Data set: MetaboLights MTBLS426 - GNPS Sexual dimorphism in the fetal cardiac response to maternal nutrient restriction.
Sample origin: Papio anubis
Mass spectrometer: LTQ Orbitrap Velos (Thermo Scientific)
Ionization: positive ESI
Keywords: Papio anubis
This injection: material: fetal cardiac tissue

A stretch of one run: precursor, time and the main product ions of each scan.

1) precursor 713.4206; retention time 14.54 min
159.0110; 5
216.1138; 100
298.2282; 37
416.3234; 13
499.4053; 82
538.4562; 8
581.5034; 46

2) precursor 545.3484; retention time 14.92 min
243.1765; 11
250.1524; 9
262.1999; 8
335.7472; 7
340.3341; 7
343.1029; 8
354.7200; 12
359.9736; 21
361.8141; 11
379.3989; 10
386.0923; 10
401.3158; 14
404.1870; 8
415.1384; 23
426.1493; 18
430.7259; 12
437.3497; 13
459.8699; 7
473.0141; 62
475.0250; 10
478.5220; 45
485.2409; 17
499.4667; 100
500.2002; 13
502.9545; 54
526.4201; 10
527.3474; 32
528.4954; 72

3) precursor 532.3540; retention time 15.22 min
319.1093; 5
375.1720; 100
431.2341; 68
487.2971; 20

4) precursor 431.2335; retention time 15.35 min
263.0464; 15
319.1089; 69
375.1716; 100

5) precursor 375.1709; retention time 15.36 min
263.0465; 47
319.1089; 100
375.1719; 59

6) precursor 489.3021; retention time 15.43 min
124.0807; 5
133.0863; 10
133.9703; 4
166.0944; 5
223.7555; 4
238.9125; 4
252.0479; 5
267.2143; 4
267.9168; 4
307.7386; 5
320.1133; 15
321.1152; 11
331.2124; 4
361.7617; 5
375.1685; 14
376.1755; 63
377.1780; 100
406.9351; 4
428.9282; 5
433.2375; 14
468.0688; 5

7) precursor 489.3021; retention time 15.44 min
376.2491; 7
377.2923; 13
422.4672; 5
423.1982; 5
432.2969; 27
433.2866; 100
446.3859; 6
471.3541; 5
472.4253; 9
481.3413; 4
483.0083; 4

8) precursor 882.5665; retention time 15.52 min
216.1252; 12
298.2265; 30
367.4421; 4
385.3773; 43
416.3845; 5
467.4641; 66
499.4392; 47
581.5080; 91
585.5453; 24
668.6354; 44
699.5525; 52
750.6916; 100

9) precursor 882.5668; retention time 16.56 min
184.1625; 7
298.2161; 51
367.4531; 7
385.3909; 10
467.4676; 79
499.5286; 41
568.6013; 4
581.5201; 100
668.5748; 54
742.6169; 8
750.7928; 19
782.6611; 80

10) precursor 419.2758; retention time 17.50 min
96.8703; 13
149.1383; 16
153.1685; 6
251.1847; 10
272.7781; 8
275.1803; 39
286.9198; 8
293.2827; 33
297.2889; 9
318.0652; 46
324.2861; 13
326.7775; 32
343.1255; 9
345.1486; 23
346.3995; 15
359.2791; 26
363.2231; 100
373.3053; 19
375.6687; 17
376.3981; 14
382.1878; 10
383.4537; 14
387.3333; 67
400.8730; 35
402.4459; 29
403.2536; 10
407.4495; 12
408.2531; 7

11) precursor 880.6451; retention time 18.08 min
679.5248; 13
680.5391; 62
681.5247; 100
863.7552; 9

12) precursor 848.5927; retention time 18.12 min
235.0633; 10
265.0634; 5
309.2402; 5
367.2287; 6
411.3466; 5
499.5183; 9
587.6022; 4
591.5516; 4
605.6505; 5
631.3690; 42
649.5236; 100
650.2208; 4
761.6501; 4
790.6434; 5
813.8845; 42
830.4317; 6
831.7841; 7

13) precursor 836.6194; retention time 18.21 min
635.4730; 12
636.4923; 64
637.4872; 100
651.6691; 30
819.7402; 18

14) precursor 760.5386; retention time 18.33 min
184.0187; 30
235.1261; 7
279.1400; 6
323.2545; 7
367.3022; 7
455.2884; 5
499.3957; 8
503.4005; 5
543.4128; 45
561.4190; 100
725.6552; 33
743.7565; 7

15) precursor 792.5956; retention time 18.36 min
90.0627; 8
131.0702; 5
133.0858; 100
134.0890; 24
177.1120; 20
178.1151; 7
184.0729; 17

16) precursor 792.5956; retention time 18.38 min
591.4479; 16
592.4599; 63
593.4263; 100
607.6439; 11
775.7081; 15

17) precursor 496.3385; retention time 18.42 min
184.0112; 85
283.1642; 14
451.4618; 7
478.3911; 100
479.3473; 12

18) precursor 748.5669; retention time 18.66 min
90.0627; 10
131.0698; 6
133.0858; 100
134.0891; 30
135.0900; 8
177.1120; 18
178.1158; 8
184.0731; 14

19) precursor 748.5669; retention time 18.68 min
461.3516; 4
547.4935; 19
548.4601; 69
549.4509; 100
731.5849; 20

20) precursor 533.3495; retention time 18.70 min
131.0881; 14
155.1161; 14
177.0362; 14
219.0688; 15
279.1879; 15
325.7811; 15
335.2877; 19
347.0437; 18
360.9662; 13
379.1960; 14
445.4476; 21
449.3300; 16
456.9974; 21
459.3665; 13
461.1945; 15
473.2749; 40
474.0139; 17
476.4247; 20
477.3373; 57
487.5097; 25
495.4654; 24
508.2010; 14
511.7316; 100
512.5376; 13
515.5214; 70
516.4752; 37
524.3254; 42
525.0911; 82

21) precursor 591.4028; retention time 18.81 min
334.9354; 5
375.7823; 4
383.4209; 4
391.7696; 10
392.7827; 5
473.2276; 5
484.2315; 61
484.8718; 9
506.4774; 5
521.5385; 12
531.2958; 7
532.5280; 8
533.4504; 100
535.3270; 4
547.6357; 5
561.1442; 5
573.3924; 12
574.5510; 42
583.5236; 5

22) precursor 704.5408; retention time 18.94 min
90.0627; 9
131.0701; 5
133.0858; 100
134.0891; 29
135.0902; 7
177.1119; 22
178.1149; 8
184.0729; 8

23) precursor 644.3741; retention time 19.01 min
282.1404; 6
284.2178; 4
416.2863; 16
453.3828; 7
499.4572; 8
553.5479; 5
567.4561; 12
568.4650; 43
581.4752; 100
583.4545; 18
627.6920; 5

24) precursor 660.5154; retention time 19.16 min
133.0858; 100
134.0892; 32
135.0902; 8
177.1121; 31
178.1154; 14
179.1167; 7
221.1383; 5
460.2836; 11
461.2854; 14

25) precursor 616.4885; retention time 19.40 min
90.0627; 7
133.0859; 100
134.0892; 34
135.0901; 11
177.1121; 28
178.1154; 15
179.1171; 5
221.1383; 5
415.2518; 6
416.2576; 14
417.2595; 15

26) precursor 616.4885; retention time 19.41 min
415.3395; 30
416.3459; 90
417.3483; 100
598.1923; 6
599.5377; 33

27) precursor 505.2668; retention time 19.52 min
135.9477; 100
218.0392; 24
411.3798; 18
445.3725; 6
458.4215; 18
487.3374; 9

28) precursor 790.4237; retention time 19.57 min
373.2332; 21
383.3558; 6
419.3158; 27
591.4344; 5
605.6440; 100
754.6246; 20

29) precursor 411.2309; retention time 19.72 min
116.9919; 38
131.0500; 7
185.1225; 10
187.1753; 13
193.1609; 11
199.1219; 81
201.1699; 10
203.2379; 13
205.1947; 11
207.1698; 11
211.2138; 12
217.1323; 97
219.1487; 9
245.2154; 11
271.2375; 73
273.2957; 14
287.2985; 9
289.2216; 26
291.2668; 53
297.3418; 14
309.2403; 14
315.3109; 37
333.2766; 20
349.3642; 23
351.2495; 46
369.4069; 7
375.2811; 65
393.4382; 100

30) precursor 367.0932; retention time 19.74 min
305.3132; 4
307.0615; 9
309.0196; 88
309.9148; 4
321.3661; 5
325.3743; 6
326.2758; 100
331.4130; 6
335.3352; 49
340.1630; 29
342.1395; 5
349.2439; 68
350.3808; 7

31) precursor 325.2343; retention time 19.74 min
111.1159; 8
119.9038; 9
140.1108; 9
149.9502; 10
224.9793; 14
261.0138; 9
264.9852; 9
265.9881; 18
268.1689; 22
269.1700; 17
291.8670; 11
307.2511; 9
325.2349; 100

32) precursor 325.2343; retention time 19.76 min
155.1925; 5
169.1240; 9
171.1330; 10
195.1762; 9
201.1911; 5
209.1488; 10
210.1816; 6
228.1921; 4
228.8071; 8
232.1816; 4
237.2186; 7
251.1968; 7
265.2655; 11
266.0764; 7
267.2336; 57
269.2597; 15
281.1712; 13
282.0194; 4
290.6932; 5
293.2896; 14
307.2799; 100
316.8649; 5

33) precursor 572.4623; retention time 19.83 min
90.0626; 5
133.0859; 100
134.0893; 33
135.0901; 11
177.1120; 31
178.1152; 17
179.1165; 7
184.0731; 22
221.1384; 5
328.2043; 5
371.2270; 10
372.2307; 27
373.2333; 31

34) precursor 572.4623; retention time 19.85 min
371.2975; 34
372.3100; 76
373.3119; 100
466.0256; 8
554.6674; 14
555.5562; 56

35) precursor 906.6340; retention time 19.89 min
221.1758; 4
367.2394; 5
455.3110; 4
499.4706; 4
543.3736; 7
587.5048; 4
631.4570; 5
635.4886; 6
675.5125; 42
693.5181; 100
871.9077; 33
889.2986; 6

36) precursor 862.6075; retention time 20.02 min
235.0793; 6
279.2056; 9
323.2558; 6
367.2309; 7
411.3695; 7
455.3135; 4
499.5383; 6
543.4786; 5
575.9063; 5
587.4542; 10
591.5688; 6
605.5893; 5
631.4567; 43
649.5316; 100
677.7896; 5
775.7628; 17
827.7133; 38

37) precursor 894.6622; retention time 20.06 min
637.5669; 5
679.6741; 12
680.5841; 60
681.5977; 100
877.7208; 10

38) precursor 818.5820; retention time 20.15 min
235.1025; 8
265.1971; 4
279.2076; 8
323.2344; 7
367.2927; 9
411.2618; 7
455.3699; 6
499.3441; 10
543.4545; 9
547.4744; 10
561.4966; 5
587.4301; 64
605.4067; 100
633.6887; 21
783.6387; 37
801.7183; 7

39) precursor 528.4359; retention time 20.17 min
90.0627; 10
133.0858; 100
134.0892; 42
135.0900; 17
177.1120; 29
178.1154; 16
179.1169; 7
284.1760; 4
285.1807; 4
327.2012; 22
328.2046; 46
329.2060; 48

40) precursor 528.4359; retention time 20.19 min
327.2799; 30
328.2613; 64
329.2668; 87
510.3931; 9
511.5247; 100

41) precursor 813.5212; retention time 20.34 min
184.1306; 6
451.3199; 8
453.4042; 12
628.6768; 9
668.4688; 9
734.5754; 16
736.6672; 5
750.6041; 100
752.5622; 15

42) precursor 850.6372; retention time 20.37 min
90.0627; 17
133.0858; 100
134.0892; 21
135.0905; 8
177.1118; 14
178.1159; 7
757.2211; 5

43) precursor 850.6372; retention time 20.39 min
549.5220; 5
635.6263; 18
636.5266; 68
637.5128; 100
832.3728; 7
833.7795; 15

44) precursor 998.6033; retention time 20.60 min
216.0919; 17
217.2281; 6
298.2883; 16
299.3111; 19
499.3694; 10
500.4786; 22
501.5247; 11
581.5682; 31
582.5120; 60
583.5247; 64
700.6505; 7
701.6440; 12
782.7761; 12
783.7556; 40
784.6672; 93
823.6794; 9
864.7776; 7
865.7516; 20
866.7949; 100

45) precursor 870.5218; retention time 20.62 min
216.0401; 29
298.2708; 67
299.2054; 35
371.2434; 100
372.2197; 77
373.3652; 48
417.3955; 10
448.9477; 10
453.3917; 56
454.3453; 93
455.3839; 67
499.4341; 31
500.4636; 52
501.3477; 43
572.5535; 15
573.5713; 12
582.5726; 16
583.6072; 24
654.4873; 17
655.6373; 36
656.5403; 88
685.7941; 36
695.7457; 10
738.6497; 24
808.6486; 14
810.7871; 14
823.6970; 40
852.6971; 35

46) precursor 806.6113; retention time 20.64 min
184.1035; 9
591.5172; 22
592.5338; 68
593.5194; 100
621.7725; 6
747.7352; 11
770.7631; 6
788.9892; 6
789.7598; 19

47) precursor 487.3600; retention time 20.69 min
133.0795; 5
259.1436; 4
269.1715; 5
277.2349; 7
359.3565; 4
375.3118; 9
380.2934; 10
385.2277; 6
427.2898; 11
428.2264; 6
429.3874; 7
431.3508; 39
443.4133; 4
464.8547; 11
469.3823; 44
470.4727; 100

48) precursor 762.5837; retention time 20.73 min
90.0628; 5
131.0704; 4
133.0859; 61
134.0891; 15
177.1122; 12
178.1146; 4
184.0730; 100
185.0767; 15
186.0777; 5

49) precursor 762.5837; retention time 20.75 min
184.0764; 12
547.4751; 24
548.4745; 76
549.4562; 100
577.6183; 7
745.7015; 16

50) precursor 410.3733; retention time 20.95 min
350.3728; 100
352.3844; 5
369.3109; 9
392.4622; 13
393.3336; 17

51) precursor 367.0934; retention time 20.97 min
138.9985; 4
184.1389; 6
223.1230; 4
227.2150; 4
237.2069; 4
239.2887; 7
297.2361; 5
307.1855; 6
309.0498; 100
313.2962; 5
322.6818; 9
331.3902; 8
340.0990; 40
349.1411; 63
350.0049; 14
